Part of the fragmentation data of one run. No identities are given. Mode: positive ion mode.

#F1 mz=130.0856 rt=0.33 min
m/z (Th) & Relative \\
84.0831 & 21 \\
112.0863 & 9 \\
112.1189 & 9 \\
120.0440 & 7 \\
128.0579 & 8 \\
130.0841 & 100 \\

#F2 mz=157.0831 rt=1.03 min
m/z (Th) & Relative \\
111.0782 & 14 \\
112.0254 & 10 \\
112.9850 & 5 \\
125.0000 & 9 \\
128.9503 & 9 \\
129.9910 & 9 \\
133.9747 & 10 \\
139.0767 & 7 \\
157.0801 & 100 \\

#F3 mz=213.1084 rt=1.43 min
m/z (Th) & Relative \\
122.0393 & 11 \\
125.9827 & 9 \\
151.1109 & 9 \\
159.9683 & 11 \\
161.0644 & 34 \\
174.0695 & 11 \\
195.0884 & 13 \\
195.1215 & 9 \\
209.9392 & 13 \\
213.1102 & 100 \\

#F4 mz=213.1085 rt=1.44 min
m/z (Th) & Relative \\
115.0753 & 14 \\
133.0826 & 9 \\
153.0540 & 8 \\
161.0630 & 14 \\
162.0057 & 7 \\
162.0637 & 10 \\
166.0534 & 13 \\
179.1070 & 7 \\
195.1207 & 8 \\
197.1187 & 8 \\
200.0894 & 10 \\
207.0512 & 15 \\
211.0527 & 11 \\
213.1069 & 100 \\

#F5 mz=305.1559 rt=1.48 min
m/z (Th) & Relative \\
85.0302 & 3 \\
97.0657 & 4 \\
108.0422 & 3 \\
127.0402 & 3 \\
131.0701 & 4 \\
137.0948 & 4 \\
145.0200 & 4 \\
150.9809 & 4 \\
158.9925 & 3 \\
191.0703 & 3 \\
201.0371 & 3 \\
209.0925 & 4 \\
217.0873 & 5 \\
261.1275 & 4 \\
303.1022 & 12 \\
303.1409 & 3 \\
305.1524 & 100 \\

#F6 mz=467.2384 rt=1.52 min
m/z (Th) & Relative \\
105.0693 & 10 \\
109.0286 & 10 \\
110.8688 & 13 \\
143.1095 & 10 \\
157.0785 & 8 \\
159.0741 & 11 \\
160.0744 & 27 \\
162.0234 & 8 \\
162.0591 & 9 \\
169.0840 & 10 \\
172.0861 & 9 \\
177.0481 & 9 \\
187.1028 & 8 \\
202.1097 & 8 \\
238.0260 & 9 \\
257.1084 & 12 \\
271.1158 & 8 \\
276.1283 & 13 \\
280.0749 & 10 \\
295.0521 & 10 \\
314.1302 & 8 \\
318.2212 & 8 \\
335.0775 & 9 \\
337.0439 & 8 \\
452.9784 & 10 \\
465.1878 & 8 \\
465.2329 & 9 \\
467.2359 & 100 \\

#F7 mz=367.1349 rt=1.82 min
m/z (Th) & Relative \\
97.0660 & 11 \\
113.0235 & 9 \\
119.0467 & 9 \\
120.0798 & 8 \\
124.9817 & 11 \\
126.9988 & 36 \\
133.0791 & 10 \\
147.0433 & 16 \\
161.1006 & 8 \\
167.1106 & 14 \\
170.0627 & 14 \\
182.0859 & 10 \\
182.1235 & 14 \\
186.0431 & 8 \\
187.1728 & 17 \\
205.1193 & 7 \\
211.1079 & 7 \\
256.9563 & 8 \\
263.1256 & 62 \\
268.8774 & 7 \\
276.1023 & 11 \\
279.0746 & 11 \\
282.8797 & 7 \\
305.1241 & 7 \\
306.0847 & 10 \\
321.0776 & 9 \\
347.8176 & 11 \\
367.1347 & 100 \\

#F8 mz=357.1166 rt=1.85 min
m/z (Th) & Relative \\
121.0642 & 9 \\
134.0602 & 8 \\
144.0930 & 11 \\
149.0534 & 15 \\
151.1076 & 12 \\
161.0559 & 8 \\
167.1021 & 9 \\
194.9528 & 8 \\
195.0226 & 13 \\
213.1107 & 22 \\
216.1142 & 8 \\
219.0376 & 14 \\
221.1350 & 7 \\
227.1263 & 13 \\
233.8884 & 8 \\
235.1004 & 14 \\
242.9447 & 10 \\
258.0937 & 12 \\
266.0487 & 12 \\
267.1013 & 14 \\
269.0366 & 9 \\
275.0322 & 12 \\
318.9937 & 8 \\
324.0696 & 8 \\
326.8736 & 8 \\
341.2166 & 17 \\
355.2107 & 13 \\
357.1208 & 100 \\

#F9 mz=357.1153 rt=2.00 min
m/z (Th) & Relative \\
83.9296 & 5 \\
103.0722 & 6 \\
133.0344 & 4 \\
133.0906 & 5 \\
147.0443 & 5 \\
147.1025 & 10 \\
163.0704 & 4 \\
185.1125 & 3 \\
191.1281 & 6 \\
197.1052 & 4 \\
223.1500 & 5 \\
252.0755 & 4 \\
253.0193 & 4 \\
258.0722 & 3 \\
262.1075 & 4 \\
271.0912 & 3 \\
272.1044 & 4 \\
277.1014 & 3 \\
290.1490 & 4 \\
300.0948 & 3 \\
313.1206 & 8 \\
337.0887 & 4 \\
339.0641 & 4 \\
341.2175 & 58 \\
342.2223 & 8 \\
355.0530 & 3 \\
355.1673 & 10 \\
357.1152 & 100 \\

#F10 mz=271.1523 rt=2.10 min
m/z (Th) & Relative \\
116.9858 & 11 \\
133.0974 & 9 \\
147.1164 & 6 \\
168.1388 & 6 \\
171.0760 & 11 \\
202.0444 & 8 \\
204.0589 & 8 \\
214.9912 & 12 \\
246.2278 & 5 \\
253.1129 & 6 \\
255.2301 & 7 \\
271.1520 & 100 \\

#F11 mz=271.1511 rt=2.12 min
m/z (Th) & Relative \\
149.0087 & 6 \\
155.0112 & 6 \\
158.9957 & 7 \\
167.1053 & 5 \\
173.0478 & 7 \\
188.0717 & 9 \\
191.0231 & 5 \\
193.1355 & 7 \\
199.0978 & 10 \\
200.0323 & 7 \\
201.0783 & 5 \\
219.0171 & 5 \\
229.0718 & 7 \\
243.0823 & 5 \\
247.0847 & 64 \\
271.1505 & 100 \\

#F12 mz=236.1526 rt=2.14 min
m/z (Th) & Relative \\
107.0839 & 6 \\
117.0932 & 9 \\
129.0523 & 8 \\
130.9994 & 5 \\
145.1088 & 6 \\
146.0384 & 10 \\
157.0789 & 5 \\
163.0546 & 9 \\
164.0917 & 22 \\
171.0855 & 5 \\
172.0901 & 15 \\
172.9435 & 7 \\
173.0984 & 100 \\
173.1326 & 6 \\
174.0044 & 8 \\
179.0298 & 13 \\
182.1097 & 5 \\
186.9673 & 5 \\
191.0587 & 7 \\
191.1740 & 7 \\
193.0921 & 5 \\
201.0746 & 22 \\
203.0673 & 6 \\
216.0135 & 7 \\
219.0858 & 9 \\
221.0920 & 5 \\
223.0866 & 8 \\
236.1519 & 10 \\

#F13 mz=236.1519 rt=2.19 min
m/z (Th) & Relative \\
93.0689 & 4 \\
99.0462 & 3 \\
107.0867 & 3 \\
109.1012 & 2 \\
127.1135 & 2 \\
130.0647 & 7 \\
134.9975 & 3 \\
145.0660 & 8 \\
147.0646 & 7 \\
164.0979 & 11 \\
165.0329 & 1 \\
173.0434 & 2 \\
173.1001 & 100 \\
174.1110 & 6 \\
179.1137 & 3 \\
182.1056 & 8 \\
189.0791 & 2 \\
191.0577 & 4 \\
195.0432 & 3 \\
197.0974 & 2 \\
201.0793 & 3 \\
203.0049 & 2 \\
205.0757 & 3 \\
219.0928 & 8 \\
220.0919 & 4 \\
223.9856 & 3 \\

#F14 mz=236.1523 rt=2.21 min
m/z (Th) & Relative \\
82.0706 & 3 \\
109.1006 & 3 \\
110.1168 & 4 \\
112.9888 & 2 \\
117.0380 & 3 \\
126.9979 & 2 \\
131.0670 & 2 \\
133.0040 & 4 \\
145.0705 & 8 \\
159.0804 & 2 \\
164.0958 & 10 \\
166.0977 & 4 \\
172.0325 & 4 \\
172.0958 & 4 \\
173.1006 & 100 \\
174.1033 & 11 \\
175.1069 & 5 \\
182.1102 & 4 \\
185.1122 & 3 \\
189.9964 & 4 \\
192.0569 & 2 \\
201.0768 & 4 \\
216.0188 & 2 \\
219.0425 & 3 \\
219.0811 & 8 \\
219.1763 & 2 \\
220.0932 & 2 \\
236.1514 & 4 \\

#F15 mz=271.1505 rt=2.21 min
m/z (Th) & Relative \\
91.0503 & 6 \\
141.0138 & 3 \\
165.1682 & 4 \\
173.0968 & 3 \\
209.0782 & 5 \\
218.9265 & 2 \\
227.1031 & 4 \\
229.0775 & 6 \\
235.0488 & 4 \\
247.0804 & 12 \\
271.1503 & 100 \\

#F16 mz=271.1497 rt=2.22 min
m/z (Th) & Relative \\
84.9576 & 2 \\
109.0958 & 2 \\
141.0191 & 3 \\
156.0074 & 3 \\
165.0469 & 2 \\
174.0205 & 1 \\
177.0086 & 1 \\
201.0805 & 2 \\
209.0359 & 2 \\
209.0955 & 1 \\
219.0917 & 2 \\
221.9873 & 3 \\
222.9552 & 1 \\
229.0691 & 1 \\
231.0349 & 3 \\
247.0855 & 18 \\
248.0836 & 4 \\
254.2080 & 2 \\
255.1608 & 2 \\
265.0992 & 2 \\
271.1495 & 100 \\

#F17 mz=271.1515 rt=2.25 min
m/z (Th) & Relative \\
112.9885 & 2 \\
117.0959 & 2 \\
143.0917 & 3 \\
173.0141 & 2 \\
177.0421 & 2 \\
183.0684 & 3 \\
184.1116 & 2 \\
195.9827 & 2 \\
228.0998 & 2 \\
229.0727 & 4 \\
237.1059 & 3 \\
247.0807 & 5 \\
252.0887 & 2 \\
261.1087 & 2 \\
265.0828 & 3 \\
266.7913 & 1 \\
269.1348 & 2 \\
271.1505 & 100 \\

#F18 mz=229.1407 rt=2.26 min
m/z (Th) & Relative \\
99.0410 & 2 \\
127.0033 & 3 \\
127.0344 & 6 \\
146.0583 & 3 \\
150.0932 & 2 \\
163.0306 & 3 \\
167.0306 & 4 \\
174.1160 & 2 \\
177.0181 & 3 \\
204.9684 & 3 \\
220.9792 & 3 \\
229.1407 & 100 \\

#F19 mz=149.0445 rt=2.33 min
m/z (Th) & Relative \\
115.0000 & 8 \\
133.0115 & 29 \\
134.0149 & 10 \\
149.0419 & 100 \\

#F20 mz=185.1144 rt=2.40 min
m/z (Th) & Relative \\
98.0642 & 7 \\
105.9337 & 6 \\
123.9460 & 5 \\
130.9649 & 6 \\
139.1126 & 7 \\
141.9582 & 8 \\
149.0426 & 29 \\
150.9766 & 7 \\
159.9804 & 7 \\
161.9477 & 4 \\
167.0307 & 10 \\
167.0529 & 32 \\
168.1131 & 8 \\
170.9851 & 9 \\
185.1122 & 100 \\

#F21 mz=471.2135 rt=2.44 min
m/z (Th) & Relative \\
103.0391 & 19 \\
143.0520 & 11 \\
145.0331 & 16 \\
158.1631 & 12 \\
161.0752 & 9 \\
161.1358 & 12 \\
175.1123 & 12 \\
189.0289 & 10 \\
207.1319 & 19 \\
211.0561 & 10 \\
231.0469 & 12 \\
237.1328 & 10 \\
252.9972 & 11 \\
253.2212 & 10 \\
272.1002 & 11 \\
279.1062 & 12 \\
280.0999 & 11 \\
307.0947 & 11 \\
319.0040 & 14 \\
332.0503 & 10 \\
347.0741 & 11 \\
380.1741 & 16 \\
386.1860 & 10 \\
438.0920 & 11 \\
439.2522 & 13 \\
449.0949 & 16 \\
469.1541 & 12 \\
471.2101 & 100 \\

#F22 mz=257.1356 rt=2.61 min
m/z (Th) & Relative \\
98.9748 & 8 \\
117.0620 & 9 \\
123.1132 & 7 \\
149.1220 & 5 \\
222.1507 & 7 \\
247.1115 & 9 \\
257.1349 & 100 \\

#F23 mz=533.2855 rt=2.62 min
m/z (Th) & Relative \\
88.0452 & 6 \\
93.0745 & 8 \\
103.0393 & 9 \\
103.0745 & 10 \\
133.0843 & 8 \\
143.0733 & 11 \\
145.0461 & 7 \\
149.1004 & 10 \\
151.0739 & 10 \\
160.0747 & 16 \\
177.1117 & 8 \\
191.0879 & 7 \\
207.0619 & 11 \\
223.0435 & 6 \\
227.0235 & 7 \\
232.0333 & 6 \\
250.0394 & 8 \\
271.2025 & 10 \\
279.0960 & 6 \\
321.2415 & 9 \\
367.1223 & 11 \\
411.1291 & 7 \\
446.1290 & 7 \\
515.3447 & 6 \\
517.3141 & 8 \\
518.3230 & 11 \\
531.2308 & 7 \\
533.2852 & 100 \\

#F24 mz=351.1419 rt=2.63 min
m/z (Th) & Relative \\
85.0284 & 10 \\
126.9974 & 22 \\
146.0550 & 4 \\
161.2094 & 4 \\
175.0440 & 5 \\
187.0879 & 4 \\
193.1360 & 6 \\
215.0541 & 4 \\
219.0122 & 4 \\
237.0326 & 4 \\
241.1397 & 4 \\
247.1300 & 53 \\
247.1760 & 5 \\
248.1271 & 4 \\
249.0975 & 3 \\
252.2202 & 4 \\
261.0125 & 4 \\
261.0729 & 7 \\
265.1376 & 10 \\
271.0562 & 9 \\
288.1584 & 4 \\
304.0970 & 4 \\
317.0707 & 5 \\
321.1547 & 3 \\
327.0748 & 4 \\
335.1003 & 4 \\
341.0676 & 8 \\
351.1392 & 100 \\

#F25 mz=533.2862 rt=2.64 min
m/z (Th) & Relative \\
89.0576 & 19 \\
95.0478 & 14 \\
95.0837 & 14 \\
101.0584 & 15 \\
103.0765 & 29 \\
134.1034 & 19 \\
147.1034 & 42 \\
153.0191 & 18 \\
175.0941 & 17 \\
177.1105 & 32 \\
189.1673 & 14 \\
194.0874 & 15 \\
201.0543 & 19 \\
208.1043 & 14 \\
250.1130 & 18 \\
251.1634 & 26 \\
283.1413 & 18 \\
289.1256 & 17 \\
304.0695 & 14 \\
321.2952 & 19 \\
331.1544 & 15 \\
372.1828 & 14 \\
380.1674 & 15 \\
397.1987 & 18 \\
457.1391 & 15 \\
470.2158 & 23 \\
517.3300 & 100 \\
533.2817 & 94 \\

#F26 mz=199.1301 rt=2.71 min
m/z (Th) & Relative \\
81.0375 & 6 \\
130.0762 & 6 \\
199.1288 & 100 \\

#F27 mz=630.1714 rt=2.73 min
m/z (Th) & Relative \\
85.0280 & 8 \\
129.0528 & 16 \\
147.0642 & 9 \\
153.0169 & 7 \\
154.0187 & 5 \\
177.0546 & 20 \\
179.0342 & 6 \\
203.0233 & 8 \\
281.0645 & 7 \\
301.0679 & 16 \\
303.0858 & 100 \\
304.0894 & 25 \\
331.0967 & 6 \\
375.0430 & 5 \\
393.0443 & 9 \\
395.0628 & 6 \\
413.1198 & 6 \\
431.1307 & 7 \\
449.1430 & 26 \\
451.1458 & 6 \\
465.1436 & 33 \\
466.1389 & 8 \\
476.1158 & 21 \\
478.1122 & 5 \\
487.1215 & 6 \\
612.1983 & 6 \\
627.3556 & 8 \\
630.1646 & 14 \\

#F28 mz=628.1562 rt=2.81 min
m/z (Th) & Relative \\
85.0314 & 12 \\
138.0565 & 12 \\
147.0658 & 12 \\
149.0602 & 13 \\
153.0194 & 14 \\
182.0497 & 12 \\
207.0702 & 13 \\
219.1046 & 21 \\
257.0466 & 22 \\
286.0443 & 33 \\
293.2450 & 14 \\
301.0689 & 100 \\
302.0423 & 12 \\
302.0831 & 17 \\
303.0903 & 37 \\
304.0872 & 19 \\
311.2578 & 14 \\
331.0938 & 14 \\
331.1333 & 15 \\
357.0255 & 18 \\
360.0188 & 21 \\
375.0339 & 13 \\
378.0128 & 13 \\
418.1627 & 16 \\
449.1492 & 19 \\
465.1442 & 36 \\
475.1135 & 14 \\
609.1760 & 35 \\

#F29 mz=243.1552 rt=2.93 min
m/z (Th) & Relative \\
167.1005 & 8 \\
203.9986 & 6 \\
212.9979 & 11 \\
217.0781 & 6 \\
243.1546 & 100 \\

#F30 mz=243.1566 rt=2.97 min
m/z (Th) & Relative \\
164.1107 & 5 \\
243.1572 & 100 \\

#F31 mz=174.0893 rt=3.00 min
m/z (Th) & Relative \\
95.0837 & 10 \\
99.0679 & 9 \\
109.0972 & 12 \\
131.9281 & 9 \\
133.0266 & 15 \\
139.0163 & 6 \\
145.0713 & 14 \\
150.0128 & 9 \\
153.0653 & 9 \\
154.0721 & 34 \\
154.9702 & 16 \\
174.0889 & 100 \\

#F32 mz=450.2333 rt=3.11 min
m/z (Th) & Relative \\
89.0550 & 9 \\
91.0384 & 7 \\
93.0676 & 13 \\
121.0994 & 35 \\
127.0384 & 18 \\
144.0772 & 19 \\
149.0935 & 27 \\
157.1049 & 7 \\
166.0884 & 18 \\
167.0309 & 17 \\
167.1056 & 18 \\
168.1147 & 13 \\
176.1040 & 9 \\
188.1031 & 23 \\
210.1152 & 7 \\
251.0149 & 10 \\
276.1494 & 10 \\
293.1443 & 23 \\
311.1482 & 100 \\
326.1349 & 9 \\
349.1801 & 8 \\
355.6878 & 8 \\
363.1745 & 8 \\
418.2449 & 8 \\
424.0757 & 8 \\
439.2495 & 10 \\
447.7379 & 8 \\
448.1783 & 8 \\

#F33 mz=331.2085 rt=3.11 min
m/z (Th) & Relative \\
81.0334 & 5 \\
81.0721 & 5 \\
130.9958 & 7 \\
145.0226 & 8 \\
152.9843 & 6 \\
154.0317 & 5 \\
164.0247 & 7 \\
173.1143 & 9 \\
177.1112 & 7 \\
179.1068 & 4 \\
198.0860 & 8 \\
199.0508 & 8 \\
223.0431 & 5 \\
226.9982 & 9 \\
261.8318 & 7 \\
270.9788 & 5 \\
271.0266 & 6 \\
273.0657 & 7 \\
279.0768 & 7 \\
317.1622 & 6 \\
327.0769 & 6 \\
329.1124 & 5 \\
329.2007 & 34 \\
331.2041 & 100 \\

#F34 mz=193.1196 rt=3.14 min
m/z (Th) & Relative \\
122.0606 & 6 \\
135.0445 & 8 \\
136.0474 & 7 \\
150.0468 & 7 \\
169.0515 & 5 \\
170.9466 & 10 \\
193.1217 & 100 \\

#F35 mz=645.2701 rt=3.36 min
m/z (Th) & Relative \\
85.0306 & 11 \\
107.0894 & 9 \\
147.1150 & 8 \\
151.1118 & 10 \\
158.0973 & 9 \\
173.0948 & 12 \\
181.0420 & 7 \\
197.1045 & 8 \\
203.0541 & 12 \\
207.0965 & 13 \\
220.9695 & 8 \\
258.1569 & 11 \\
259.0774 & 9 \\
303.1324 & 8 \\
312.0707 & 14 \\
353.0056 & 10 \\
356.0751 & 7 \\
361.2307 & 9 \\
377.2950 & 17 \\
383.1010 & 8 \\
395.2471 & 9 \\
409.1170 & 11 \\
417.1695 & 10 \\
483.1818 & 17 \\
602.1780 & 9 \\
628.2254 & 10 \\
643.3959 & 8 \\
645.2606 & 100 \\

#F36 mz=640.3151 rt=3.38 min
m/z (Th) & Relative \\
109.0970 & 5 \\
116.0736 & 5 \\
131.0517 & 4 \\
133.0688 & 7 \\
136.9128 & 5 \\
137.1002 & 4 \\
147.1162 & 5 \\
149.0942 & 4 \\
162.0515 & 4 \\
171.1176 & 11 \\
177.0539 & 4 \\
207.1390 & 5 \\
243.1616 & 4 \\
270.1722 & 6 \\
281.1732 & 100 \\
282.1788 & 7 \\
283.1713 & 8 \\
290.1376 & 6 \\
293.1378 & 4 \\
304.1819 & 5 \\
315.1348 & 4 \\
331.0823 & 27 \\
331.1290 & 6 \\
341.2631 & 7 \\
388.0929 & 4 \\
540.1135 & 4 \\
606.3298 & 6 \\
637.2093 & 8 \\

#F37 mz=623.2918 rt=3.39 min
m/z (Th) & Relative \\
79.0477 & 3 \\
81.0328 & 3 \\
85.0283 & 3 \\
127.0250 & 5 \\
133.1007 & 4 \\
147.1165 & 11 \\
201.1686 & 3 \\
207.0715 & 7 \\
207.1372 & 5 \\
212.0601 & 3 \\
281.1724 & 100 \\
282.1735 & 15 \\
287.0440 & 3 \\
291.1694 & 3 \\
299.1729 & 4 \\
301.1873 & 5 \\
310.1215 & 3 \\
365.1275 & 4 \\
412.0933 & 5 \\
427.2881 & 5 \\
443.2334 & 5 \\
497.4664 & 4 \\
506.6670 & 4 \\
523.5477 & 3 \\
597.7302 & 6 \\
620.2704 & 5 \\
621.2346 & 4 \\
621.3348 & 5 \\

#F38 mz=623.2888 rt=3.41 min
m/z (Th) & Relative \\
79.0569 & 5 \\
105.0685 & 6 \\
113.0560 & 5 \\
117.0187 & 5 \\
127.0401 & 5 \\
133.0977 & 6 \\
135.1184 & 12 \\
149.0422 & 7 \\
164.0766 & 5 \\
164.1065 & 6 \\
176.0404 & 5 \\
204.0842 & 6 \\
207.1379 & 11 \\
230.0418 & 6 \\
272.0958 & 5 \\
281.1739 & 100 \\
282.1767 & 38 \\
283.1809 & 6 \\
299.1777 & 10 \\
301.2472 & 5 \\
309.2823 & 7 \\
320.1278 & 5 \\
323.9607 & 8 \\
367.0708 & 6 \\
371.1009 & 5 \\
443.2635 & 9 \\
467.0846 & 6 \\
592.1951 & 6 \\

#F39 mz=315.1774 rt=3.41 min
m/z (Th) & Relative \\
149.0539 & 5 \\
174.1022 & 4 \\
189.1254 & 5 \\
237.0193 & 5 \\
237.0687 & 7 \\
255.1525 & 4 \\
263.0760 & 6 \\
265.1192 & 5 \\
291.0355 & 4 \\
297.2050 & 5 \\
303.8064 & 7 \\
315.1763 & 100 \\

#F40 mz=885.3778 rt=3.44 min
m/z (Th) & Relative \\
107.0450 & 5 \\
131.0694 & 5 \\
142.0868 & 5 \\
157.0984 & 19 \\
181.0461 & 5 \\
197.0929 & 4 \\
259.0829 & 6 \\
276.0947 & 5 \\
278.0725 & 5 \\
286.1515 & 10 \\
294.1422 & 5 \\
295.1715 & 5 \\
312.1349 & 8 \\
330.1456 & 12 \\
333.1219 & 5 \\
385.1744 & 14 \\
443.5111 & 4 \\
475.2003 & 5 \\
539.2176 & 5 \\
572.2024 & 7 \\
587.1484 & 5 \\
588.2129 & 5 \\
701.2999 & 7 \\
868.3630 & 7 \\
882.4114 & 8 \\
883.3623 & 4 \\
883.4998 & 5 \\
885.3779 & 100 \\

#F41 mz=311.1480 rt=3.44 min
m/z (Th) & Relative \\
85.0309 & 7 \\
93.0646 & 10 \\
101.0593 & 100 \\
102.0618 & 10 \\
109.0982 & 14 \\
117.0909 & 13 \\
122.1119 & 8 \\
144.0569 & 7 \\
159.1244 & 8 \\
161.0640 & 12 \\
175.1069 & 10 \\
177.0521 & 10 \\
181.2359 & 11 \\
183.0965 & 8 \\
197.0964 & 8 \\
205.0506 & 7 \\
206.1499 & 11 \\
220.0579 & 11 \\
231.0462 & 6 \\
237.1360 & 7 \\
275.1268 & 15 \\
291.2025 & 7 \\
293.1964 & 53 \\
294.1913 & 5 \\

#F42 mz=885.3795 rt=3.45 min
m/z (Th) & Relative \\
146.0596 & 13 \\
157.0991 & 8 \\
162.0585 & 5 \\
163.0609 & 4 \\
163.0872 & 4 \\
185.0855 & 4 \\
207.0605 & 5 \\
217.1295 & 4 \\
234.0853 & 4 \\
260.0967 & 5 \\
261.1169 & 5 \\
272.1040 & 3 \\
276.0977 & 6 \\
277.0942 & 6 \\
281.0842 & 3 \\
286.1049 & 3 \\
299.1086 & 4 \\
307.1284 & 5 \\
312.1391 & 6 \\
330.1469 & 9 \\
331.1461 & 7 \\
347.1414 & 4 \\
385.1780 & 6 \\
386.1923 & 4 \\
557.2196 & 4 \\
702.3035 & 4 \\
867.3763 & 3 \\
885.3781 & 100 \\

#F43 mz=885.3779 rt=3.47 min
m/z (Th) & Relative \\
85.0260 & 12 \\
89.0621 & 15 \\
111.0806 & 12 \\
117.0342 & 16 \\
121.0699 & 12 \\
146.0593 & 26 \\
157.0982 & 23 \\
175.0749 & 14 \\
177.1109 & 11 \\
185.0909 & 17 \\
216.0683 & 13 \\
261.1147 & 16 \\
271.0711 & 13 \\
300.1288 & 20 \\
302.1485 & 14 \\
330.1412 & 23 \\
332.0697 & 12 \\
433.1409 & 14 \\
465.1237 & 12 \\
544.3490 & 12 \\
552.1902 & 12 \\
632.2646 & 15 \\
633.3148 & 11 \\
669.9537 & 12 \\
747.5122 & 11 \\
869.5215 & 15 \\
879.2952 & 11 \\
885.3723 & 100 \\

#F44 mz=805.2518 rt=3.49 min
m/z (Th) & Relative \\
143.0660 & 15 \\
149.0657 & 20 \\
153.0163 & 72 \\
153.0524 & 53 \\
177.0511 & 12 \\
184.1072 & 12 \\
195.0245 & 17 \\
195.0674 & 52 \\
198.0688 & 15 \\
204.9998 & 13 \\
207.0699 & 12 \\
215.1862 & 12 \\
216.0974 & 16 \\
258.9183 & 13 \\
263.0635 & 33 \\
279.0581 & 14 \\
285.0747 & 12 \\
287.1317 & 12 \\
299.0531 & 30 \\
383.2297 & 14 \\
384.1786 & 17 \\
479.1293 & 22 \\
497.1465 & 100 \\
498.1414 & 26 \\
563.1544 & 13 \\
625.2025 & 14 \\
657.1740 & 14 \\
719.4480 & 15 \\

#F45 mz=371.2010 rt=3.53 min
m/z (Th) & Relative \\
159.0346 & 8 \\
166.0806 & 6 \\
191.1065 & 9 \\
203.0278 & 9 \\
220.9386 & 7 \\
256.0342 & 6 \\
309.1146 & 6 \\
344.1415 & 8 \\
362.0680 & 5 \\
369.1646 & 12 \\
371.2042 & 100 \\

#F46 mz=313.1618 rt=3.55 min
m/z (Th) & Relative \\
121.1017 & 10 \\
151.1487 & 10 \\
159.1174 & 14 \\
164.9947 & 8 \\
213.0153 & 16 \\
213.1115 & 12 \\
221.1635 & 11 \\
233.1369 & 6 \\
244.9434 & 8 \\
263.0333 & 13 \\
284.1871 & 10 \\
293.1183 & 5 \\
311.1790 & 8 \\
313.1605 & 100 \\

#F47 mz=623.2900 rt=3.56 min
m/z (Th) & Relative \\
81.0706 & 5 \\
85.0257 & 3 \\
91.0427 & 4 \\
93.0667 & 4 \\
97.0648 & 6 \\
105.0202 & 4 \\
107.0873 & 3 \\
121.1031 & 5 \\
123.0858 & 3 \\
129.0675 & 7 \\
141.1266 & 3 \\
147.1159 & 9 \\
163.0603 & 4 \\
171.0681 & 3 \\
171.1165 & 6 \\
203.1758 & 3 \\
207.1377 & 16 \\
281.1746 & 100 \\
281.2122 & 4 \\
282.1792 & 15 \\
289.2595 & 6 \\
299.1892 & 29 \\
300.1784 & 7 \\
307.2387 & 4 \\
323.2571 & 4 \\
325.2737 & 5 \\
336.2934 & 3 \\
377.6723 & 4 \\

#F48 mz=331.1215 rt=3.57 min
m/z (Th) & Relative \\
93.0653 & 11 \\
98.9688 & 9 \\
105.0320 & 7 \\
121.1042 & 7 \\
145.0460 & 10 \\
149.0616 & 10 \\
160.0686 & 15 \\
167.0208 & 9 \\
172.9461 & 8 \\
175.0678 & 11 \\
180.0679 & 10 \\
191.0213 & 9 \\
206.0165 & 13 \\
209.0434 & 10 \\
217.0772 & 12 \\
220.9907 & 10 \\
228.0571 & 12 \\
233.0375 & 14 \\
241.2693 & 11 \\
250.0952 & 42 \\
255.0034 & 7 \\
268.0087 & 8 \\
275.0406 & 10 \\
285.1708 & 7 \\
297.1613 & 8 \\
299.1239 & 7 \\
311.0392 & 7 \\
331.1208 & 100 \\

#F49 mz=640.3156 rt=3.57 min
m/z (Th) & Relative \\
143.1070 & 11 \\
145.0522 & 15 \\
156.0490 & 11 \\
161.1281 & 20 \\
175.1183 & 13 \\
177.0403 & 12 \\
185.1008 & 13 \\
207.1379 & 25 \\
215.1866 & 11 \\
219.0201 & 11 \\
235.0971 & 12 \\
243.0666 & 12 \\
251.0755 & 15 \\
252.1327 & 16 \\
280.2022 & 12 \\
281.1689 & 100 \\
286.0743 & 12 \\
299.1819 & 66 \\
347.0756 & 11 \\
356.1372 & 11 \\
371.2475 & 13 \\
392.1025 & 11 \\
416.9230 & 13 \\
432.2266 & 12 \\
445.3340 & 13 \\
483.2253 & 14 \\
502.1258 & 11 \\
589.3010 & 16 \\

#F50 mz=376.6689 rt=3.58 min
m/z (Th) & Relative \\
107.0480 & 14 \\
131.0792 & 10 \\
147.0433 & 14 \\
177.0690 & 8 \\
216.1563 & 10 \\
224.0890 & 9 \\
245.1657 & 8 \\
250.0956 & 9 \\
259.0983 & 8 \\
267.1232 & 10 \\
273.1207 & 7 \\
283.1256 & 11 \\
285.0923 & 8 \\
295.1161 & 9 \\
305.1334 & 10 \\
316.1461 & 11 \\
323.3660 & 9 \\
331.1456 & 8 \\
332.1009 & 7 \\
337.1190 & 7 \\
354.6558 & 65 \\
355.1190 & 10 \\
355.1616 & 44 \\
356.1480 & 8 \\
362.6612 & 7 \\
367.6532 & 10 \\
370.2151 & 8 \\
376.6660 & 100 \\

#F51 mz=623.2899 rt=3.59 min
m/z (Th) & Relative \\
129.0910 & 8 \\
131.0410 & 8 \\
139.0957 & 9 \\
139.1118 & 7 \\
151.0657 & 8 \\
203.1890 & 8 \\
207.1354 & 12 \\
212.1650 & 7 \\
236.1505 & 10 \\
253.0567 & 8 \\
281.1749 & 100 \\
282.1730 & 20 \\
283.0255 & 7 \\
284.2359 & 8 \\
290.9437 & 8 \\
294.8453 & 8 \\
299.1843 & 30 \\
304.2404 & 8 \\
323.2441 & 12 \\
327.1231 & 8 \\
430.6870 & 8 \\
470.0914 & 7 \\
475.9734 & 8 \\
540.0085 & 8 \\
556.7558 & 7 \\
579.5436 & 8 \\
603.2615 & 8 \\
620.4401 & 9 \\

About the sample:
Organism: Citrus sinensis
MS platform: maXis 4G
Study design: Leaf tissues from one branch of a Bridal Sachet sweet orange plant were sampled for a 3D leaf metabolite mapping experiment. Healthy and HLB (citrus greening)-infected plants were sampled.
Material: leaf
Extract: ethanol (100%)
Title: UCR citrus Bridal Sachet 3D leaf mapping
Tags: citrus, orange, HLB, greening, leaf
